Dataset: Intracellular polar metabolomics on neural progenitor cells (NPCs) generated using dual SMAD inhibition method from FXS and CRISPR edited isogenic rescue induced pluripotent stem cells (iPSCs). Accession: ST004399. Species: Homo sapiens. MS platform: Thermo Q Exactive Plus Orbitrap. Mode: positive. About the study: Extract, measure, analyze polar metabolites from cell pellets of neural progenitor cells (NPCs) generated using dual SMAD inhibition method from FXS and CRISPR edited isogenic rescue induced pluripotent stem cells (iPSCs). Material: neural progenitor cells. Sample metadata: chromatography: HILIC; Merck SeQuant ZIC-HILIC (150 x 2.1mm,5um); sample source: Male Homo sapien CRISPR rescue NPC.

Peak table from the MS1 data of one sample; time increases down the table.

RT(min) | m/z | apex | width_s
4.43 | 126.066 | 6.3e5 | 16
4.43 | 113.071 | 3.4e5 | 132
4.43 | 137.059 | 3.1e5 | 24
4.43 | 153.102 | 2.2e5 | 29
4.43 | 264.081 | 2.1e5 | 31
4.43 | 145.097 | 1.9e5 | 163
4.43 | 164.092 | 1.9e5 | 67
4.43 | 174.128 | 1.4e5 | 76
4.43 | 159.076 | 1.2e5 | 133
4.43 | 368.425 | 1.1e5 | 122
4.43 | 176.118 | 7.1e4 | 43
4.43 | 213.094 | 6.0e4 | 39
4.45 | 324.091 | 3.1e5 | 23
4.45 | 134.118 | 3.1e5 | 16
4.45 | 461.196 | 2.7e5 | 16
4.45 | 98.023 | 2.6e5 | 14
4.45 | 194.092 | 1.5e5 | 117
4.45 | 259.077 | 1.3e5 | 10
4.45 | 173.092 | 1.1e5 | 150
4.45 | 177.102 | 1.1e5 | 86
4.45 | 260.072 | 1.0e5 | 10
4.45 | 210.123 | 9.8e4 | 39
4.45 | 248.113 | 9.4e4 | 53
4.45 | 125.073 | 7.1e4 | 11
4.45 | 246.114 | 7.0e4 | 13
4.45 | 346.073 | 6.5e4 | 13
4.47 | 105.111 | 5.2e5 | 117
4.47 | 247.166 | 5.1e5 | 136
4.47 | 335.110 | 2.2e5 | 93
4.47 | 101.071 | 2.0e5 | 119
4.47 | 189.123 | 1.8e5 | 67
4.47 | 156.102 | 1.6e5 | 27
4.47 | 140.068 | 1.1e5 | 49
4.47 | 483.192 | 1.1e5 | 20
4.47 | 180.113 | 1.0e5 | 90
4.47 | 189.113 | 9.9e4 | 89
4.47 | 453.188 | 9.0e4 | 21
4.47 | 105.074 | 7.9e4 | 64
4.47 | 180.088 | 7.1e4 | 26
4.50 | 461.211 | 3.7e5 | 16
4.50 | 143.154 | 3.3e5 | 26
4.50 | 116.034 | 2.5e5 | 21
4.50 | 91.055 | 2.4e5 | 16
4.50 | 230.140 | 2.0e5 | 159
4.50 | 267.077 | 2.0e5 | 17
4.50 | 220.135 | 1.9e5 | 19
4.50 | 298.095 | 1.7e5 | 27
4.50 | 72.045 | 1.3e5 | 30
4.50 | 477.175 | 1.2e5 | 17
4.50 | 118.082 | 1.1e5 | 10
4.50 | 275.110 | 1.1e5 | 90
4.50 | 108.045 | 9.8e4 | 140
4.50 | 169.133 | 7.3e4 | 30
4.50 | 206.067 | 6.9e4 | 53
4.52 | 174.112 | 2.8e5 | 21
4.52 | 165.113 | 1.9e5 | 125
4.52 | 220.013 | 1.7e5 | 20
4.52 | 146.117 | 1.7e5 | 41
4.52 | 136.022 | 1.4e5 | 70
4.52 | 171.076 | 1.2e5 | 86
4.52 | 694.421 | 1.1e5 | 10
4.52 | 206.118 | 1.0e5 | 52
4.52 | 243.097 | 1.0e5 | 20
4.52 | 270.154 | 8.5e4 | 39
4.55 | 227.085 | 2.0e5 | 19
4.55 | 204.087 | 1.6e5 | 140
4.55 | 98.060 | 1.5e5 | 23
4.55 | 283.114 | 1.4e5 | 23
4.55 | 369.149 | 1.2e5 | 21
4.55 | 178.053 | 1.2e5 | 13
4.55 | 89.071 | 7.5e4 | 53
4.57 | 220.139 | 2.4e5 | 23
4.57 | 291.049 | 1.7e5 | 24
4.57 | 220.225 | 1.1e5 | 17
4.57 | 323.095 | 1.1e5 | 17
4.57 | 116.090 | 6.2e4 | 14
4.59 | 475.169 | 7.5e4 | 11
4.59 | 165.066 | 7.3e4 | 9
4.59 | 183.076 | 5.7e4 | 9
4.62 | 210.134 | 2.8e5 | 19
4.62 | 175.144 | 1.4e5 | 24
4.62 | 223.154 | 6.0e4 | 16
4.64 | 275.075 | 6.9e5 | 23
4.64 | 326.145 | 1.2e5 | 17
4.64 | 230.102 | 7.5e4 | 10
4.64 | 186.076 | 7.2e4 | 9
4.66 | 258.170 | 1.6e5 | 11
4.69 | 200.184 | 1.3e5 | 49
4.69 | 207.017 | 1.1e5 | 40
4.69 | 200.237 | 7.4e4 | 23
4.69 | 119.049 | 7.3e4 | 9
4.69 | 91.095 | 7.2e4 | 11
4.69 | 175.097 | 6.8e4 | 17
4.71 | 166.072 | 2.6e5 | 21
4.71 | 200.092 | 1.8e5 | 29
4.71 | 182.081 | 1.1e5 | 54
4.71 | 152.022 | 6.6e4 | 16
4.74 | 127.087 | 6.9e5 | 140
4.74 | 215.139 | 2.9e5 | 24
4.74 | 253.093 | 1.1e5 | 13
4.74 | 192.069 | 8.4e4 | 11
4.74 | 174.076 | 7.8e4 | 17
4.74 | 161.128 | 5.0e4 | 14
4.76 | 197.092 | 1.2e5 | 146
4.76 | 276.126 | 9.0e4 | 19
4.78 | 214.064 | 2.5e5 | 19
4.78 | 387.271 | 1.8e5 | 14
4.78 | 120.076 | 1.6e5 | 7
4.78 | 166.079 | 1.5e5 | 6
4.78 | 242.158 | 1.0e5 | 17
4.78 | 175.108 | 9.1e4 | 50
4.78 | 298.114 | 8.6e4 | 17
4.78 | 400.244 | 7.9e4 | 26
4.78 | 120.087 | 7.6e4 | 9
4.78 | 177.139 | 6.6e4 | 13
4.78 | 268.187 | 5.8e4 | 13
4.78 | 184.144 | 5.6e4 | 31
4.81 | 144.081 | 4.3e5 | 14
4.81 | 149.060 | 4.2e5 | 13
4.81 | 91.055 | 3.8e5 | 26
4.81 | 157.097 | 3.3e5 | 155
4.81 | 251.054 | 1.2e5 | 47
4.81 | 244.063 | 1.2e5 | 13
4.81 | 192.102 | 1.0e5 | 27
4.81 | 355.368 | 6.6e4 | 39
4.81 | 147.055 | 6.2e4 | 32
4.83 | 159.113 | 3.2e5 | 185
4.83 | 210.050 | 3.1e5 | 17
4.83 | 131.049 | 2.8e5 | 13
4.83 | 276.137 | 2.8e5 | 17
4.83 | 190.086 | 2.7e5 | 13
4.83 | 185.092 | 1.7e5 | 180
4.83 | 270.109 | 1.5e5 | 20
4.83 | 215.103 | 1.4e5 | 67
4.83 | 133.076 | 1.0e5 | 107
4.83 | 164.118 | 9.5e4 | 43
4.83 | 121.078 | 8.5e4 | 9
4.83 | 121.065 | 8.2e4 | 24
4.83 | 177.095 | 7.9e4 | 51
4.83 | 126.091 | 7.9e4 | 21
4.83 | 261.121 | 7.9e4 | 10
4.83 | 255.243 | 6.1e4 | 24
4.83 | 787.603 | 5.8e4 | 7
4.85 | 190.107 | 2.4e5 | 120
4.85 | 107.049 | 2.1e5 | 16
4.85 | 132.066 | 1.9e5 | 51
4.85 | 195.106 | 1.8e5 | 51
4.85 | 212.084 | 7.9e4 | 43
4.85 | 122.060 | 6.8e4 | 17
4.85 | 115.050 | 5.9e4 | 24
4.85 | 134.060 | 5.5e4 | 10
4.85 | 421.173 | 5.5e4 | 11
4.88 | 241.154 | 7.0e5 | 21
4.88 | 180.138 | 4.7e5 | 61
4.88 | 156.065 | 1.8e5 | 19
4.88 | 120.085 | 1.3e5 | 13
4.88 | 105.070 | 1.3e5 | 20
4.88 | 166.092 | 1.2e5 | 11
4.88 | 333.168 | 9.0e4 | 11
4.88 | 255.145 | 8.3e4 | 23
4.88 | 207.113 | 8.1e4 | 30
4.88 | 316.190 | 7.9e4 | 17
4.88 | 148.116 | 6.2e4 | 29
4.88 | 128.090 | 5.5e4 | 17
4.88 | 196.097 | 5.1e4 | 20
4.90 | 141.102 | 8.3e5 | 53
4.90 | 128.071 | 2.5e5 | 186
4.90 | 96.081 | 2.3e5 | 64
4.90 | 117.102 | 2.1e5 | 155
4.90 | 136.087 | 1.9e5 | 33
4.90 | 255.155 | 1.3e5 | 47
4.90 | 230.117 | 1.0e5 | 16
4.90 | 82.066 | 9.1e4 | 33
4.90 | 546.488 | 6.8e4 | 51
4.90 | 206.117 | 5.6e4 | 7
4.93 | 229.154 | 3.4e5 | 19
4.93 | 294.154 | 2.8e5 | 19
4.93 | 179.118 | 1.2e5 | 82
4.93 | 405.199 | 9.7e4 | 135
4.93 | 212.104 | 8.5e4 | 14
4.93 | 313.176 | 6.9e4 | 34
4.95 | 126.103 | 5.9e5 | 51
4.95 | 172.152 | 2.3e5 | 180
4.95 | 112.076 | 1.2e5 | 80
4.95 | 130.106 | 6.6e4 | 20
4.97 | 88.112 | 3.5e5 | 49
4.97 | 276.144 | 1.8e5 | 19
4.97 | 122.071 | 1.7e5 | 147
4.97 | 167.118 | 9.6e4 | 116
4.97 | 149.082 | 7.9e4 | 29
4.97 | 163.112 | 7.6e4 | 9
5.00 | 122.096 | 9.0e4 | 37
5.00 | 137.107 | 7.0e4 | 20
5.02 | 164.067 | 3.2e5 | 104
5.02 | 159.028 | 1.8e5 | 17
5.02 | 118.090 | 1.3e5 | 76
5.02 | 252.054 | 8.9e4 | 13
5.02 | 142.106 | 7.7e4 | 46
5.02 | 164.082 | 6.7e4 | 40
5.05 | 102.092 | 2.5e5 | 153
5.05 | 107.061 | 1.7e5 | 113
5.05 | 178.133 | 1.4e5 | 53
5.05 | 118.082 | 1.4e5 | 26
5.05 | 253.121 | 1.2e5 | 20
5.05 | 143.118 | 1.1e5 | 54
5.07 | 98.072 | 5.5e5 | 135
5.07 | 162.112 | 4.3e5 | 40
5.07 | 130.123 | 3.2e5 | 81
5.07 | 155.081 | 2.3e5 | 109
5.07 | 141.066 | 2.2e5 | 67
5.07 | 142.097 | 1.8e5 | 49
5.07 | 158.096 | 1.7e5 | 60
5.07 | 133.097 | 1.6e5 | 112
5.07 | 165.102 | 1.6e5 | 96
5.07 | 211.108 | 1.5e5 | 89
5.07 | 98.097 | 1.4e5 | 64
5.07 | 197.128 | 1.3e5 | 61
5.07 | 163.086 | 1.2e5 | 64
5.07 | 185.128 | 9.7e4 | 46
5.07 | 190.050 | 8.6e4 | 10
5.07 | 225.123 | 7.1e4 | 27
5.07 | 383.217 | 6.8e4 | 39
5.07 | 178.086 | 6.6e4 | 16
5.07 | 120.066 | 6.0e4 | 16
5.09 | 129.102 | 8.4e5 | 79
5.09 | 250.079 | 5.4e5 | 17
5.09 | 195.113 | 2.2e5 | 67
5.09 | 193.097 | 1.6e5 | 51
5.09 | 140.071 | 1.4e5 | 67
5.09 | 332.193 | 1.3e5 | 16
5.09 | 163.098 | 1.2e5 | 106
5.09 | 182.092 | 8.3e4 | 51
5.09 | 144.138 | 8.1e4 | 63
5.09 | 160.901 | 7.2e4 | 23
5.09 | 203.139 | 6.0e4 | 27
5.12 | 455.188 | 8.0e5 | 13
5.12 | 113.048 | 1.2e5 | 17
5.12 | 128.954 | 1.2e5 | 14
5.12 | 223.165 | 1.0e5 | 57
5.12 | 206.129 | 6.3e4 | 26
5.12 | 402.233 | 5.6e4 | 10
5.14 | 266.053 | 5.3e5 | 16
5.14 | 117.139 | 2.9e5 | 13
5.14 | 208.144 | 2.4e5 | 53
5.14 | 137.071 | 2.2e5 | 124
5.14 | 193.155 | 1.4e5 | 49
5.14 | 175.097 | 8.4e4 | 10
5.14 | 98.984 | 7.8e4 | 14
5.14 | 275.089 | 6.1e4 | 17
5.14 | 200.237 | 6.0e4 | 11
5.17 | 154.134 | 3.1e5 | 53
5.17 | 169.097 | 2.8e5 | 176
5.17 | 89.108 | 2.3e5 | 49
5.17 | 118.082 | 1.5e5 | 16
5.17 | 191.187 | 7.0e4 | 36
5.17 | 158.165 | 6.0e4 | 33
5.17 | 283.122 | 5.7e4 | 24
5.19 | 228.098 | 6.2e5 | 20
5.19 | 200.176 | 2.4e5 | 13
5.19 | 146.165 | 1.7e5 | 41
5.19 | 125.038 | 1.3e5 | 97
5.19 | 253.085 | 1.1e5 | 17
5.19 | 186.076 | 1.1e5 | 27
5.19 | 164.037 | 8.9e4 | 17
5.19 | 201.052 | 7.8e4 | 13
5.19 | 100.022 | 6.3e4 | 7
5.19 | 257.149 | 6.2e4 | 29
5.19 | 177.113 | 6.2e4 | 32
5.19 | 156.149 | 6.0e4 | 9
5.21 | 87.092 | 7.5e5 | 39
5.21 | 126.103 | 6.4e5 | 14
5.21 | 167.081 | 2.5e5 | 149
5.21 | 120.102 | 2.1e5 | 26
5.21 | 162.102 | 1.4e5 | 135
5.21 | 209.092 | 1.1e5 | 24
5.21 | 191.081 | 1.0e5 | 86
5.21 | 212.139 | 1.0e5 | 27
5.21 | 119.084 | 9.3e4 | 93
5.21 | 132.150 | 7.9e4 | 42
5.21 | 166.134 | 6.9e4 | 36
5.21 | 217.154 | 6.6e4 | 10
5.21 | 224.139 | 5.5e4 | 14
5.24 | 250.093 | 2.6e5 | 37
5.24 | 158.129 | 2.5e5 | 56
5.24 | 181.097 | 2.4e5 | 135
5.24 | 144.113 | 2.0e5 | 39
5.24 | 225.131 | 2.0e5 | 77
5.24 | 176.066 | 1.4e5 | 10
5.24 | 146.027 | 1.3e5 | 16
5.24 | 428.275 | 1.2e5 | 39
5.24 | 203.103 | 1.2e5 | 33
5.24 | 206.102 | 1.1e5 | 23
5.24 | 176.118 | 8.5e4 | 32
5.24 | 128.082 | 8.5e4 | 33
5.24 | 135.055 | 5.6e4 | 20
5.24 | 193.108 | 5.0e4 | 16
5.26 | 114.103 | 2.2e5 | 50
5.26 | 210.079 | 1.3e5 | 10
5.26 | 132.096 | 1.2e5 | 7
5.26 | 73.085 | 9.9e4 | 50
5.26 | 302.123 | 9.4e4 | 19
5.26 | 248.170 | 6.4e4 | 29
5.26 | 106.053 | 6.3e4 | 13
5.28 | 127.087 | 7.9e5 | 40
5.28 | 126.103 | 6.8e5 | 9
5.28 | 149.071 | 3.4e5 | 147
5.28 | 111.056 | 2.7e5 | 159
5.28 | 85.076 | 2.6e5 | 126
5.28 | 96.045 | 2.5e5 | 182
5.28 | 114.111 | 2.0e5 | 56
5.28 | 140.082 | 1.9e5 | 126
5.28 | 339.373 | 1.7e5 | 31
5.28 | 262.164 | 1.5e5 | 20
5.28 | 154.097 | 1.5e5 | 39
5.28 | 149.128 | 1.1e5 | 94
5.28 | 193.064 | 1.0e5 | 17
5.28 | 162.022 | 1.0e5 | 9
5.28 | 416.373 | 9.8e4 | 51
5.31 | 139.123 | 6.1e5 | 50
5.31 | 125.090 | 2.9e5 | 109
5.31 | 129.139 | 2.2e5 | 23
5.31 | 141.139 | 1.6e5 | 60
5.31 | 158.117 | 1.2e5 | 44
5.31 | 221.092 | 1.1e5 | 11
5.31 | 208.133 | 9.6e4 | 51
5.31 | 119.061 | 8.0e4 | 56
5.31 | 165.066 | 8.0e4 | 9
5.31 | 213.160 | 7.9e4 | 51
5.31 | 178.107 | 5.6e4 | 7
5.33 | 283.069 | 2.9e5 | 7
5.33 | 173.128 | 1.9e5 | 20
5.33 | 192.113 | 1.0e5 | 67
5.33 | 201.087 | 7.7e4 | 11
5.33 | 207.076 | 5.8e4 | 16
5.33 | 333.168 | 5.7e4 | 10
5.36 | 194.084 | 5.7e5 | 19
5.36 | 115.123 | 5.1e5 | 73
5.36 | 144.102 | 3.9e5 | 20
5.36 | 143.081 | 3.2e5 | 133
5.36 | 203.175 | 3.1e5 | 36
5.36 | 187.108 | 2.5e5 | 97
5.36 | 227.113 | 2.1e5 | 7
5.36 | 128.118 | 2.1e5 | 53
5.36 | 182.129 | 1.7e5 | 90
5.36 | 129.066 | 1.7e5 | 89
5.36 | 183.113 | 1.7e5 | 102
5.36 | 252.048 | 1.7e5 | 7
5.36 | 139.106 | 1.7e5 | 49
5.36 | 118.091 | 1.7e5 | 41
5.36 | 142.050 | 1.6e5 | 92
5.36 | 101.108 | 1.5e5 | 47
5.36 | 210.124 | 1.4e5 | 9
5.36 | 198.124 | 1.3e5 | 80
5.36 | 184.181 | 1.3e5 | 51
5.36 | 182.165 | 1.3e5 | 80
5.36 | 210.112 | 1.2e5 | 26
5.36 | 222.116 | 1.1e5 | 41
5.36 | 131.082 | 1.0e5 | 90
5.36 | 223.107 | 1.0e5 | 136
5.36 | 161.128 | 9.5e4 | 23
5.36 | 230.150 | 9.3e4 | 40
5.36 | 248.077 | 8.9e4 | 157
5.36 | 196.133 | 8.2e4 | 10
5.36 | 255.243 | 7.1e4 | 14
5.36 | 245.113 | 6.8e4 | 19
5.38 | 172.116 | 3.1e5 | 139
5.38 | 382.211 | 1.8e5 | 6
5.38 | 231.134 | 1.7e5 | 56
5.38 | 210.196 | 1.4e5 | 43
5.38 | 214.099 | 1.3e5 | 11
5.38 | 175.086 | 6.6e4 | 36
5.40 | 344.204 | 5.3e5 | 14
5.40 | 361.183 | 3.8e5 | 13
5.40 | 533.124 | 2.9e5 | 7
5.40 | 345.196 | 1.7e5 | 9
5.40 | 184.108 | 1.1e5 | 27
5.43 | 162.076 | 5.0e5 | 13
5.43 | 754.259 | 2.5e5 | 11
5.43 | 488.189 | 2.4e5 | 6
5.43 | 396.227 | 2.1e5 | 7
5.45 | 152.057 | 8.1e5 | 13
5.45 | 297.159 | 6.2e5 | 35
5.45 | 76.076 | 4.4e5 | 16
5.45 | 84.045 | 3.0e5 | 44
5.45 | 152.118 | 3.0e5 | 53
5.45 | 726.788 | 2.7e5 | 10
5.45 | 371.203 | 2.0e5 | 6
5.47 | 156.077 | 5.7e5 | 18
5.47 | 976.384 | 5.5e5 | 25
5.47 | 85.029 | 3.7e5 | 8
5.47 | 157.133 | 2.9e5 | 66
5.47 | 608.237 | 2.7e5 | 7
5.47 | 91.029 | 2.5e5 | 11
5.47 | 227.139 | 2.5e5 | 10
5.47 | 199.084 | 2.0e5 | 7
5.50 | 239.071 | 8.0e5 | 7
5.50 | 237.091 | 3.5e5 | 28
5.52 | 436.186 | 7.7e5 | 14
5.52 | 239.075 | 7.2e5 | 16
5.52 | 953.901 | 5.8e5 | 11
